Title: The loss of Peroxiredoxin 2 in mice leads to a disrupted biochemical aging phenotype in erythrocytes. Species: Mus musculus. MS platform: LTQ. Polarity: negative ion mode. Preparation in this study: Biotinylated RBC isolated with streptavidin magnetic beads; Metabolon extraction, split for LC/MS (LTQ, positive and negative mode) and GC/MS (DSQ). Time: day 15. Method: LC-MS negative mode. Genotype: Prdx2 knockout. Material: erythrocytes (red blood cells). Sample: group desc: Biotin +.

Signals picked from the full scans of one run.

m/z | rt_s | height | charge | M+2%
696.9 | 370 | 3.1e3 | - | -
280.3 | 370 | 2.8e3 | - | -
734.8 | 370 | 2.8e3 | - | -
391.2 | 370 | 2.7e3 | - | -
384.4 | 370 | 2.5e3 | - | -
497.5 | 370 | 2.4e3 | - | -
401.4 | 370 | 2.2e3 | - | -
817.4 | 371 | 1.2e4 | - | -
374.1 | 371 | 8.1e3 | - | -
271.3 | 371 | 7.8e3 | - | -
866.2 | 371 | 5.2e3 | - | -
776.6 | 371 | 4.5e3 | - | -
111.1 | 371 | 4.4e3 | - | -
361.4 | 371 | 3.6e3 | - | -
772.2 | 371 | 3.2e3 | - | -
355.4 | 371 | 2.8e3 | - | -
472.3 | 371 | 2.6e3 | - | -
378.4 | 371 | 2.4e3 | - | -
930.5 | 371 | 2.4e3 | - | -
548.9 | 371 | 2.3e3 | - | -
901.6 | 371 | 1.1e4 | 1 | -
621.7 | 371 | 7.6e3 | - | -
526.2 | 371 | 7.2e3 | - | -
881.7 | 371 | 5.5e3 | 1 | -
691.5 | 371 | 5.4e3 | - | -
714.5 | 371 | 4.4e3 | - | -
439.6 | 371 | 4.0e3 | - | -
656.7 | 371 | 3.3e3 | - | -
512.6 | 371 | 3.2e3 | - | -
534.5 | 371 | 3.2e3 | - | -
590.9 | 371 | 2.9e3 | - | -
814.6 | 371 | 2.9e3 | - | -
588.6 | 371 | 2.8e3 | - | -
904.7 | 371 | 2.6e3 | - | -
376.4 | 371 | 2.4e3 | - | -
850.7 | 371 | 2.3e3 | - | -
340.3 | 371 | 2.3e3 | - | -
541.7 | 371 | 2.0e3 | - | -
855.9 | 371 | 6.9e3 | 1 | -
476.5 | 371 | 6.4e3 | - | -
